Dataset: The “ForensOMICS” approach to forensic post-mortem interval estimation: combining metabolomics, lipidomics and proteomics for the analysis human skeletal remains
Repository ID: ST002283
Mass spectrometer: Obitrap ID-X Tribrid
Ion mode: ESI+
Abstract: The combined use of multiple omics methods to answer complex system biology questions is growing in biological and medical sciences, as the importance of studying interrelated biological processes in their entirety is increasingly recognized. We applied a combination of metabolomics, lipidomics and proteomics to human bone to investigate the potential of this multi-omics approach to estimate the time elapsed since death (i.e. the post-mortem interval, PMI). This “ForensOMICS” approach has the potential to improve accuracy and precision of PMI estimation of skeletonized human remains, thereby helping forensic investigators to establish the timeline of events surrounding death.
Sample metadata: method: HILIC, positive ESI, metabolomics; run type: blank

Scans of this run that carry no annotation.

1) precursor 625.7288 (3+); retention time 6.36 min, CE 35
# >33%
173.4611
# 8-33%
156.1928, 177.1120, 221.1385, 645.7115, 700.0728, 1431.4519, 1445.0684, 1466.7523, 1669.5363

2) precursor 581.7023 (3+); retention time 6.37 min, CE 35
# >33%
147.3529, 147.3608, 147.3702, 173.4607, 177.1116, 199.1244, 221.1381, 282.2789, 537.5377
# 8-33%
251.6650

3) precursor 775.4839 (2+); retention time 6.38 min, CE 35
# >33%
133.0855, 173.4620, 177.1116, 221.1376
# 8-33%
283.1744, 315.7187, 717.4813, 1099.5341, 1180.0800, 1230.3755

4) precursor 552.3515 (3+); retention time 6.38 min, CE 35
# >33%
173.4540, 173.4636, 177.1117, 199.1244, 221.1380, 283.1738, 535.4560
# 8-33%
155.0990, 207.6381, 1476.3734

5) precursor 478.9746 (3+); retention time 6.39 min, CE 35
# >33%
133.0854, 173.4548, 173.4646, 177.1118
# 8-33%
199.1248, 221.1374, 924.8999, 1057.2716, 1128.2196, 1248.3704

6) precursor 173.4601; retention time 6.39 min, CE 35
# >33%
173.4634
# 8-33%
57.7865, 64.6558, 76.5883, 79.4816, 156.6411

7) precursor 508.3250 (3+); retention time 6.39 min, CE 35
# >33%
133.0854, 173.4558, 177.1116, 221.1379, 491.4291
# 8-33%
173.4654, 199.1245, 283.1752, 309.1912, 723.4294

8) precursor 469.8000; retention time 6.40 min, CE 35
# >33%
89.0594, 105.0696, 133.0855, 177.1115, 239.9963, 447.3890
# 8-33%
95.0192, 130.8470, 153.8961, 257.8783

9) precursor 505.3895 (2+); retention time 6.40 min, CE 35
# >33%
133.0856, 177.1119, 221.1382
# 8-33%
147.3529, 147.3620, 147.3716, 173.4615, 199.1249, 243.1510, 591.3567

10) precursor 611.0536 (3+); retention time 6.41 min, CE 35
# >33%
173.4537, 173.4635, 177.1119, 221.1381, 570.7121
# 8-33%
199.1241, 265.1640, 496.7106, 566.5692, 588.7227

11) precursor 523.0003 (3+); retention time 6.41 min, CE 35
# >33%
133.0855, 173.4555, 173.4650, 177.1116
# 8-33%
199.1248, 221.1381, 243.1505, 331.8471, 679.4114, 1381.0990

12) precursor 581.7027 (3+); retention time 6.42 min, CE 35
# >33%
173.4620, 177.1117, 537.5353
# 8-33%
173.4525, 199.1248, 221.1373, 243.1508, 282.2787, 299.3066, 353.2162

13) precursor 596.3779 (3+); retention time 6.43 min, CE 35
# >33%
147.3584, 173.4577, 177.1117, 199.1246, 221.1378, 579.4816
# 8-33%
147.3399, 147.3662, 767.4623, 1747.2671

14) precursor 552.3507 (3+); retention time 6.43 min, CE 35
# >33%
173.4554, 173.4650, 177.1118, 221.1376, 535.4559
# 8-33%
251.6638, 283.1756, 353.2196, 999.0322, 1250.1290

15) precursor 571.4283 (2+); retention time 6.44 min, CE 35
# >33%
133.0856, 177.1116
# 8-33%
147.3512, 147.3607, 147.3694, 173.4581, 199.1254, 563.4147, 687.3546, 977.3691

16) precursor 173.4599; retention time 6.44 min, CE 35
# >33%
51.9015, 84.9796, 91.0829, 147.1148, 166.8207

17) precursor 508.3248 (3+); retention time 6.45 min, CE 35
# >33%
133.0854, 177.1116, 491.4299
# 8-33%
147.3496, 173.4600, 199.1248, 221.1382, 679.4088, 767.4610, 860.0272

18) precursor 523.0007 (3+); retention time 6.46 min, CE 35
# >33%
133.0855, 173.4611, 177.1116
# 8-33%
199.1246, 221.1381, 243.1511, 283.1745, 768.2874, 793.8827, 1294.1064

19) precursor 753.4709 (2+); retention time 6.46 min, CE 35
# >33%
133.0855, 173.4558, 177.1118
# 8-33%
173.4655, 175.0966, 199.1254, 221.1381, 353.2146, 753.4796, 1181.7242

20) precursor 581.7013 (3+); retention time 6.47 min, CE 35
# >33%
173.4574, 177.1118
# 8-33%
199.1245, 199.6256, 221.1376, 282.2787, 537.5356, 1023.0224, 1248.2848, 1705.3571

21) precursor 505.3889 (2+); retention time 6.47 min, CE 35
# >33%
133.0854, 177.1116, 221.1378, 362.2213
# 8-33%
147.3560, 147.3662, 147.3742, 173.4587, 362.7230, 635.3849

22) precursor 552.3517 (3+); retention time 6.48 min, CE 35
# >33%
173.4598, 177.1117, 221.1379
# 8-33%
199.1247, 243.1503, 265.1643, 283.1744, 353.2170, 535.4562, 892.2719

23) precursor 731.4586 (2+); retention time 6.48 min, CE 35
# >33%
133.0854, 173.4617, 177.1117, 221.1380
# 8-33%
199.1244, 243.1507, 615.0641, 1048.6521, 1137.6919, 1328.9548

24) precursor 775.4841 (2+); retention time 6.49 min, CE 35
# >33%
133.0855, 177.1117, 221.1382
# 8-33%
147.3463, 147.3546, 147.3722, 173.4595, 775.4926, 927.5887, 1136.7009

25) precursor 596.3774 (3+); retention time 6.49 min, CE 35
# >33%
173.4574, 177.1115, 221.1374, 579.4800
# 8-33%
173.4667, 199.1246, 273.6764, 766.9761, 828.5146, 1770.7299

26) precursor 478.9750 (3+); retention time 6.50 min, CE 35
# >33%
133.0854, 173.4625, 177.1117
# 8-33%
173.4534, 199.1248, 221.1374, 283.1745, 327.1994, 1287.9592, 1300.8585

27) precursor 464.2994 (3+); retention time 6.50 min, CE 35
# >33%
173.4607, 447.4044
# 8-33%
133.0855, 151.9763, 177.1118, 199.1239, 371.3344, 494.4263, 929.1385, 1374.4341

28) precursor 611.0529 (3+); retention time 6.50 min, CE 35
# >33%
173.4598, 177.1117, 199.1249, 221.1378, 243.1512, 496.7112, 570.7122, 588.7223
# 8-33%
147.3604, 442.7379

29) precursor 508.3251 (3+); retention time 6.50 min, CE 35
# >33%
133.0855, 173.4556, 173.4652, 177.1118, 491.4312
# 8-33%
199.1247, 221.1378, 239.1474, 679.4144, 1418.3743

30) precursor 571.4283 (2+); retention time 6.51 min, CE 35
# >33%
133.0854, 173.4593, 177.1117
# 8-33%
134.0888, 221.1380, 428.7657, 563.4161, 635.3815, 785.4961, 910.3958

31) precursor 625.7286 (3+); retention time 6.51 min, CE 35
# >33%
177.1118, 221.1378, 1761.3242
# 8-33%
173.4562, 173.4632, 377.3584, 617.6666, 679.4155, 707.2358, 1623.0623

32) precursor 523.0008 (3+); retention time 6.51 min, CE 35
# >33%
133.0854, 173.4541, 173.4637, 177.1118
# 8-33%
199.1249, 221.1381, 283.1743, 635.3881, 740.4620, 784.4823

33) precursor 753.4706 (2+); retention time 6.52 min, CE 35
# >33%
133.0854, 173.4618, 177.1117, 221.1381
# 8-33%
243.1516, 283.1744, 507.4355, 509.3876, 760.6943, 1224.7543

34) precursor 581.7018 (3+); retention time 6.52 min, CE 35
# >33%
147.3553, 147.3632, 173.4622, 177.1117, 221.1378, 282.2785, 537.5333
# 8-33%
155.0986, 199.1246, 243.1507

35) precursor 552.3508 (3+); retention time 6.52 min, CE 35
# >33%
173.4542, 173.4638, 177.1116, 199.1245, 221.1377, 535.4564
# 8-33%
155.0985, 207.6376, 461.6059, 784.4932

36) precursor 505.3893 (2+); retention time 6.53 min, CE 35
# >33%
133.0854, 173.4569, 177.1117
# 8-33%
173.4660, 199.1248, 221.1377, 362.2221, 481.9361, 672.6393, 876.3305

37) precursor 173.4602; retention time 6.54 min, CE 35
# >33%
84.4087, 126.5675, 134.9059, 147.3371, 147.3475, 147.3567, 147.3669, 147.3767, 166.2320, 173.4565

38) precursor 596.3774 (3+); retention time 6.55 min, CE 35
# >33%
173.4564, 173.4655, 177.1116, 221.1382, 579.4811
# 8-33%
155.0985, 199.1242, 309.1902, 920.3881, 1019.9377

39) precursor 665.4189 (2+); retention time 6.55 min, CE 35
# >33%
133.0855, 173.4622, 177.1117
# 8-33%
117.0907, 173.4529, 199.1250, 199.6261, 221.1384, 955.3325, 1093.8821

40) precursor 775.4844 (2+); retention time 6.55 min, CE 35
# >33%
133.0854, 173.4564, 177.1116
# 8-33%
173.4657, 199.6255, 221.1375, 281.4265, 355.0687, 767.4714, 1312.8019

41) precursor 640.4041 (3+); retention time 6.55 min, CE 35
# >33%
173.4614, 177.1118, 221.1392, 623.5089
# 8-33%
199.1246, 301.5310, 931.5483, 1137.1682, 1233.8169, 1370.9338

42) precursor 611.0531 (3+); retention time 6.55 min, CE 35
# >33%
173.4631, 177.1118, 199.1249, 221.1378
# 8-33%
173.4537, 229.6508, 566.5714, 570.7170, 1055.4866, 1175.8099

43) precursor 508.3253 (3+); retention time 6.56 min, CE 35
# >33%
133.0854, 173.4600, 177.1115, 491.4289
# 8-33%
199.1250, 221.1374, 239.1476, 243.1508, 283.1738, 941.4785

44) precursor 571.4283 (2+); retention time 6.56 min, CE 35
# >33%
133.0854, 173.4571, 177.1117
# 8-33%
221.1383, 284.1788, 359.5565, 478.9953, 535.9870, 563.4153, 727.6777

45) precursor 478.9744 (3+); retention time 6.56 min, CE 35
# >33%
133.0856, 173.4599
# 8-33%
177.1118, 221.6392
# <8%
221.1387, 350.0056, 366.6482, 641.1118, 733.5474, 1221.6218

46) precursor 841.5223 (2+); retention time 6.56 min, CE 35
# >33%
147.3448, 147.3530, 147.3617, 173.4604, 177.1113, 221.1381, 833.5074, 1038.8861, 1175.2238, 1390.6389

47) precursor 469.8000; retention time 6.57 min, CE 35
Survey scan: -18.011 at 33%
# >33%
87.0439, 89.0594, 133.0853
# 8-33%
83.0631, 214.9463, 302.2808, 313.9494, 314.7968, 450.8580

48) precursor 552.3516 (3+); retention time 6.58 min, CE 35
# >33%
173.4594, 177.1117, 221.1378
# 8-33%
199.1247, 251.6642, 283.1747, 309.1913, 535.4545, 828.5137, 868.3583

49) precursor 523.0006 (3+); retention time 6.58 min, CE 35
# >33%
133.0855, 173.4557, 177.1118
# 8-33%
173.4651, 221.1377, 283.1752, 672.2818, 679.4088, 935.5920, 1149.8940

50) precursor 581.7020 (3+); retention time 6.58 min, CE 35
# >33%
173.4545, 173.4639, 177.1118, 199.1248, 221.1377, 537.5344
# 8-33%
229.6510, 265.1639, 282.2787, 307.0172

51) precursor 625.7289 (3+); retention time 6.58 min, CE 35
# >33%
173.4583, 177.1115, 221.1379, 243.1506, 351.2152, 415.9692, 506.6005, 593.6931, 886.0749, 942.3517

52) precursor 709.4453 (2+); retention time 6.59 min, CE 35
# >33%
133.0854, 173.4592, 177.1117, 552.3304, 664.4553
# 8-33%
221.1377, 353.2165, 440.2066, 496.2694, 608.3945

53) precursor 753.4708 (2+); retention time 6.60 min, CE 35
# >33%
133.0856, 173.4625, 177.1119
# 8-33%
173.4530, 221.1379, 283.1743, 744.9579, 833.5137, 1092.6748, 1445.8844

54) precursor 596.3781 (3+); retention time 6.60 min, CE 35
# >33%
173.4595, 177.1118
# 8-33%
199.1248, 221.1380, 229.6507, 243.1514, 265.1643, 327.2009, 579.4821, 744.9609

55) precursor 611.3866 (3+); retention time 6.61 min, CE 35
# >33%
173.4604, 177.1116
# 8-33%
178.1150, 221.1383, 310.3116, 353.2165, 496.7120, 566.5703, 570.7130, 1109.9098

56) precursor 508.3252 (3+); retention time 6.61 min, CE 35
# >33%
133.0854, 177.1116, 491.4289
# 8-33%
173.4609, 199.1248, 221.1376, 283.1745, 622.4088, 816.2796, 1403.5219

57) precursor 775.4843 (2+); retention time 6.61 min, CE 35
# >33%
133.0856, 173.4596, 177.1120
# 8-33%
218.2585, 221.1375, 584.9902, 940.8971, 1092.6592, 1321.9851, 1363.3099

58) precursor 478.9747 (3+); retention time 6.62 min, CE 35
# >33%
133.0856, 173.4567, 177.1118
# 8-33%
155.0991, 173.4655, 221.1387, 283.1382, 330.8434, 348.5890, 858.3564

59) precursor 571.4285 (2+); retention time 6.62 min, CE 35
# >33%
133.0855, 173.4617, 177.1116
# 8-33%
134.0890, 199.6262, 221.1385, 426.2155, 583.1729, 591.3655, 743.4062

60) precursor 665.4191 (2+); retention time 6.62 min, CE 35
# >33%
133.0855, 173.4541, 173.4636, 177.1122
# 8-33%
134.0887, 249.4536, 277.0087, 640.1819, 1146.5402, 1314.9735

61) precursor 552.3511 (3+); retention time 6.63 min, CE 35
# >33%
173.4620, 177.1117, 199.1247, 221.1377, 535.4572
# 8-33%
251.6648, 283.1741, 353.2179, 541.1672, 1353.5649

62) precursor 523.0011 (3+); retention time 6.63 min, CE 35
# >33%
133.0855, 173.4588, 177.1118, 221.1378
# 8-33%
243.1509, 283.1740, 312.2972, 353.2159, 383.5482, 433.6216

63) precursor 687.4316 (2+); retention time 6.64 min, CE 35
# >33%
133.0855, 173.4562, 177.1116, 221.1379
# 8-33%
173.4655, 201.6353, 221.6408, 525.6595, 853.2765, 961.6012

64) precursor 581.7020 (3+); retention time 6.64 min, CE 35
# >33%
177.1118, 221.1383, 537.5353
# 8-33%
147.3547, 147.3644, 147.3725, 173.4631, 199.1247, 283.1749, 520.1531

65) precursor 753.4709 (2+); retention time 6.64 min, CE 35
# >33%
133.0855, 173.4539, 173.4635, 177.1118
# 8-33%
221.1377, 243.1509, 353.2164, 562.7789, 745.4540, 1476.3652

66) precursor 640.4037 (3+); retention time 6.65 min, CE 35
# >33%
173.4588, 177.1116, 221.1382, 623.5079
# 8-33%
206.5635, 273.6773, 409.3720, 762.7931, 819.0812, 1047.7174

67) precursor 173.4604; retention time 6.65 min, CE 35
# >33%
51.0653, 64.0153, 96.8673, 140.0857

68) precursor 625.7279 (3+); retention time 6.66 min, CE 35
# >33%
173.4539, 173.4633, 177.1119
# 8-33%
221.1377, 334.5493, 415.0376, 449.9221, 541.0959, 541.2155, 797.9912

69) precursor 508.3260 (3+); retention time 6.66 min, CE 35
# >33%
133.0855, 173.4604
# 8-33%
155.0988, 177.1117, 178.1156, 199.1252, 221.1379, 239.1482, 283.1745, 491.4282

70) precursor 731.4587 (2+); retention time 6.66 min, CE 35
# >33%
133.0855, 173.4597
# 8-33%
177.1116, 221.1378, 716.5809, 723.4517
# <8%
255.2086, 327.1996, 451.3446, 1004.6179

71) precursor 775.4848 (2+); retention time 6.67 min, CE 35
# >33%
133.0856, 173.4543, 173.4638, 177.1117
# 8-33%
221.1379, 372.9999, 448.6105, 458.7729, 922.9833, 1313.8225

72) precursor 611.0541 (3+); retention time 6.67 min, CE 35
# >33%
173.4601, 177.1117, 570.7120
# 8-33%
221.1371, 308.8076, 442.7372, 496.7109, 566.5704, 588.7225, 1648.8383

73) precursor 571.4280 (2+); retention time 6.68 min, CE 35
# >33%
133.0856, 177.1114
# 8-33%
147.3466, 147.3559, 147.3761, 173.4557, 173.4626, 221.1387, 563.4135, 1127.4967

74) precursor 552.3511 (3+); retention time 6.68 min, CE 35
# >33%
173.4608, 177.1117, 221.1376, 535.4549
# 8-33%
199.1245, 239.1481, 265.1642, 679.4075, 1137.7090, 1476.4186

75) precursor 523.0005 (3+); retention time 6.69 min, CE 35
# >33%
133.0855, 177.1119, 221.1378
# 8-33%
173.4565, 199.1247, 243.1509, 265.1637, 384.4486, 631.9718, 694.2157

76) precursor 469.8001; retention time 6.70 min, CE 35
# >33%
87.0436, 89.0593, 105.0694, 133.0856, 308.1773, 330.7833, 335.8056, 362.7945, 407.7903, 425.8016

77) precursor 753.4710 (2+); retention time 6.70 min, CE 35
# >33%
133.0856, 173.4618
# 8-33%
177.1119, 182.1450, 221.1389, 354.5686, 567.2898, 612.8066, 765.8027, 867.5768

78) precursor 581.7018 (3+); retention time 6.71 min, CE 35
# >33%
173.4565, 177.1115, 221.1380, 537.5355
# 8-33%
173.4656, 199.1246, 233.8003, 282.2772, 744.8247, 1301.4645

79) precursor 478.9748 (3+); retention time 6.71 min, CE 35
# >33%
133.0854, 147.3558, 177.1115, 221.1386
# 8-33%
124.0803, 147.3657, 173.4570, 173.4640, 679.8904, 1184.6650

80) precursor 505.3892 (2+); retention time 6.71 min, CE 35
# >33%
133.0856, 173.4562, 177.1116
# 8-33%
173.4655, 221.1375, 377.1188, 460.2814, 547.3344, 591.3605, 635.3862

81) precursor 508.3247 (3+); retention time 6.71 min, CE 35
# >33%
133.0855, 173.4581, 177.1116, 491.4299
# 8-33%
199.1247, 221.1375, 238.6485, 283.1741, 551.7878, 679.4134

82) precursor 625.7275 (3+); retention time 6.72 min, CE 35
# >33%
173.4592
# 8-33%
177.1117, 221.1380, 243.1512, 246.8257, 276.1708, 291.1729, 377.1100, 543.2184, 723.4403

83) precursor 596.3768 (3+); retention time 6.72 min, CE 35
# >33%
177.1122, 221.1380, 579.4833
# 8-33%
147.3349, 147.3526, 147.3615, 147.3695, 173.4625, 199.1246, 733.6003

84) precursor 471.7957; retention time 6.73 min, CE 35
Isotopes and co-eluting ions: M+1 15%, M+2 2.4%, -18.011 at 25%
# >33%
153.0312, 279.8810, 307.0197, 411.9878

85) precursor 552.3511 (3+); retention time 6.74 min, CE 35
# >33%
173.4580, 177.1115, 221.1379, 535.4566
# 8-33%
243.1510, 252.3922, 283.1746, 327.2010, 469.5124, 1330.2534

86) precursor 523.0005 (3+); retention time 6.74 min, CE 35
# >33%
133.0854, 173.4629, 177.1116, 221.1379
# 8-33%
173.4537, 199.1245, 201.8771, 283.1753, 434.1973, 631.0843

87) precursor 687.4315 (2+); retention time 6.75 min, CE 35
# >33%
133.0855, 173.4624, 177.1119, 613.6384
# 8-33%
221.1380, 442.7361, 453.6760, 525.6573, 541.6529, 597.6446

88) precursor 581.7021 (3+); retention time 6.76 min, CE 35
# >33%
173.4588, 177.1119
# 8-33%
221.1383, 248.8888, 282.2788, 283.1744, 537.5351, 616.3523, 780.5891, 959.6781

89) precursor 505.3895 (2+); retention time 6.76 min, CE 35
# >33%
133.0854, 173.4599
# 8-33%
177.1117, 345.5074, 362.2227, 703.0894
# <8%
195.1708, 206.7804, 221.6395, 434.1215

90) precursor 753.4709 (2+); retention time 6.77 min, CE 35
# >33%
133.0856, 173.4585
# 8-33%
175.0958, 177.1116, 199.1246, 221.1386, 269.3111, 393.6043, 549.8025, 630.6522

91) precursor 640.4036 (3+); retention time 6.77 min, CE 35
# >33%
173.4582, 177.1119, 243.1507, 509.1521, 596.4552, 623.5092
# 8-33%
221.1385, 338.8051, 1048.6366, 1662.3765

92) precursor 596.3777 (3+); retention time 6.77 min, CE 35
# >33%
173.4559, 173.4655, 177.1118, 221.1376
# 8-33%
251.6646, 353.2195, 396.6915, 579.4781, 792.9483, 811.4893

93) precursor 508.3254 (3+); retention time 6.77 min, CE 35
# >33%
133.0856, 173.4602, 177.1117, 491.4305
# 8-33%
199.1247, 221.1377, 265.1648, 463.3983, 931.1868, 1055.0680

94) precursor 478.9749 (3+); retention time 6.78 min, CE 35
# >33%
133.0855, 173.4542, 173.4637
# 8-33%
177.1115, 265.1646, 283.3870, 386.1450, 807.8689, 1184.6367, 1429.5239

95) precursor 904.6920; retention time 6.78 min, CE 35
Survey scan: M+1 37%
# >33%
133.0853, 142.9629, 147.0949, 161.2043, 188.1559, 341.8391, 461.2477, 501.5525, 540.5337, 613.1890

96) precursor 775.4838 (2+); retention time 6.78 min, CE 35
# >33%
133.0855, 173.4604
# 8-33%
177.1117, 221.1379, 493.2065, 519.9089, 599.9539, 775.4846, 808.3644, 1196.9343

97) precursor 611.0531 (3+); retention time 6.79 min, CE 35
# >33%
147.3548, 147.3636, 147.3718, 173.4593, 177.1115, 199.1248, 442.7382, 496.7119, 566.5708, 570.7102

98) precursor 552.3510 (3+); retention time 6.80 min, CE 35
# >33%
147.3613, 173.4587, 177.1119, 221.1378, 283.1746, 535.4562
# 8-33%
147.3517, 147.3695, 199.1250, 795.3962

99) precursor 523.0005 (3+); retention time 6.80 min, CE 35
# >33%
133.0856, 173.4571, 177.1116, 199.1246
# 8-33%
173.4669, 221.1375, 265.1632, 281.6527, 546.7317, 1155.8057

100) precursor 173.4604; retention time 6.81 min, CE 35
# >33%
72.0757, 103.8561, 111.9964, 149.1805
